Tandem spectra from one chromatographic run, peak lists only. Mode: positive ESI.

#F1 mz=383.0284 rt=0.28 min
118.0576|14 140.0378|5 155.0070|5 156.0440|4 158.9913|16 168.0687|4 173.0553|4 191.0334|4 193.9770|5 200.9464|4 203.0056|100 204.0177|13 205.0086|4 210.0027|5 210.9978|7 216.0019|4 219.0269|6 235.0690|5 237.0661|6 254.1025|5 273.0563|7 291.0020|8

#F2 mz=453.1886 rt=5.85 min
84.0504|11 86.0966|9 100.9893|8 112.0293|7 115.0349|8 116.0734|12 133.0633|8 135.0034|8 149.0090|8 161.0030|9 165.0488|6 170.9881|9 180.0631|7 188.9626|6 190.9600|6 190.9957|8 200.0739|8 228.1103|7 241.0398|9 246.0781|10 249.1216|6 269.1114|9 280.9627|6 286.9623|6 294.9340|7 303.1187|6 319.1118|11 336.1097|8 345.2015|6 363.1540|8 391.0009|7 413.2589|8 436.1703|8 436.9803|6 437.1798|8 453.1887|100

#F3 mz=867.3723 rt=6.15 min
437.1963|6 453.1680|100 454.1699|29 455.1682|11

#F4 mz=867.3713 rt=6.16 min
437.1891|4 453.1672|100 454.1697|24 455.1694|10

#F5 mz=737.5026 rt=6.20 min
117.0929|8 131.0029|9 132.1019|7 134.9664|8 149.0114|9 152.0136|8 191.9034|11 229.1533|9 245.0811|8 307.2268|7 327.2507|11 344.9614|11 419.0050|9 437.1978|34 437.2672|7 438.1952|10 458.4817|10 461.0562|8 467.0515|10 478.7319|7 485.0683|9 487.5583|8 490.9881|7 525.1179|8 529.2120|10 555.0706|8 601.1086|7 610.2622|8 618.3525|8 643.1194|8 650.0293|8 655.3976|7 684.2278|8 696.8539|9 700.2795|8 737.4962|100

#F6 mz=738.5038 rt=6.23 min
109.0636|18 122.9400|19 164.0086|20 166.9776|22 220.1084|20 233.1551|15 234.1701|15 263.1220|15 269.1670|18 281.1962|22 294.9069|15 334.1702|17 345.1796|19 356.0597|15 386.9511|15 388.6815|20 395.2581|18 435.8635|19 437.1874|100 439.1901|32 451.2027|22 453.9685|19 461.9919|27 477.5587|15 490.9489|15 511.5635|19 517.1586|19 565.5172|18 566.2123|16 566.3116|16 571.5417|15 595.1923|19 612.7797|16 652.1046|26 671.8571|22 738.5025|54

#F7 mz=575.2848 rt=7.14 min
70.0412|11 112.9951|14 126.9865|15 149.0142|8 162.9461|6 175.0647|9 193.0480|11 202.9580|13 242.2915|8 245.0813|9 275.0069|7 277.0480|8 292.1447|12 296.9757|8 308.7656|11 341.0773|9 384.2146|9 401.1527|9 419.9621|9 431.1367|10 442.3326|8 442.8553|17 453.4475|11 454.9812|12 455.3351|13 456.3329|12 471.3665|7 481.2147|7 487.2295|10 497.3253|9 499.0780|12 506.1687|13 508.2505|11 560.9266|12 563.9297|9 575.2828|100

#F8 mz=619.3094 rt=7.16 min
106.9705|16 126.0540|12 131.0075|8 134.0857|11 142.9352|7 149.0138|7 160.9979|9 162.9993|7 164.9850|9 169.0156|11 209.0896|10 211.0950|9 234.1333|10 272.1133|9 274.0581|8 312.0892|8 361.9162|8 363.0365|14 371.1644|9 381.2625|11 385.1814|14 392.9135|9 434.7433|12 447.1618|9 449.2914|8 455.2354|10 460.1432|8 468.2036|8 474.0242|7 494.2752|10 540.0227|8 540.4616|8 557.9948|10 579.4484|9 617.3840|8 619.3039|100

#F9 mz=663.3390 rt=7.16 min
85.0998|14 161.0181|9 184.0785|13 263.0154|14 276.0659|10 277.1438|9 327.1823|9 339.1487|9 349.0719|13 353.1619|12 354.9236|13 365.1455|9 375.0773|10 394.0729|11 420.8993|13 424.2994|9 425.7133|14 430.2741|10 433.1200|11 468.4101|12 479.3323|13 480.1944|9 496.3325|12 498.2209|11 507.7932|11 523.4687|15 524.2573|10 536.1492|13 552.3200|10 581.2246|10 603.4113|9 629.3354|14 630.1136|10 632.7961|10 661.4639|13 663.3376|100

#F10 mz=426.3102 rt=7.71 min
84.0814|56 115.0392|40 133.1161|47 133.1597|70 136.1261|69 145.0512|83 157.0324|50 171.9461|52 178.0230|52 180.1432|71 187.0030|44 202.1036|53 204.1691|59 205.1246|54 210.0192|48 213.0695|62 231.2255|46 296.7942|61 298.0867|66 299.2617|84 301.1162|53 311.2577|73 324.1941|46 324.3295|100 325.3287|59 338.3476|58 340.2004|62 357.0393|40 366.2976|49 367.3066|41 371.1658|53 373.2280|49 380.4016|46 386.1888|47 398.9460|41 414.2214|40

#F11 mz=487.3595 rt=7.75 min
110.9273|8 111.0886|10 123.9116|7 135.0011|11 136.0517|13 140.1515|9 164.9364|8 174.8805|8 176.0655|8 177.0904|12 188.9626|9 234.1181|10 246.8176|7 259.1384|9 261.9171|7 272.8286|8 297.1057|7 298.3440|12 322.0177|8 337.1600|6 355.9355|8 357.1479|6 357.2231|9 358.9949|10 363.1917|12 375.2004|6 379.8432|10 395.1628|9 406.2530|8 412.4226|7 427.2075|9 443.2650|10 449.1186|9 482.0999|6 484.3810|9 487.3575|100

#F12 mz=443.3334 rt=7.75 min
153.1234|6 169.1344|15 175.0409|15 181.1209|13 191.9639|9 193.2026|15 200.0935|13 217.0018|13 222.9041|11 223.1267|11 228.9788|11 250.8030|8 253.9928|13 282.9153|9 283.2565|11 298.3337|5 299.1170|10 340.3248|24 341.3267|16 341.9257|14 349.0607|8 351.1660|10 405.1999|9 441.3460|9 443.3337|100

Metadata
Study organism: Homo sapiens
MS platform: maXis
Preparation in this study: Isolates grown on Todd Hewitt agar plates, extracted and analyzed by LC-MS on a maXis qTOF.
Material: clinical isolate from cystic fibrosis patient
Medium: Todd Hewitt agar
Data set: CF Strains Todd Hewitt Agar
Tags: Cystic fibrosis, bacterial isolates
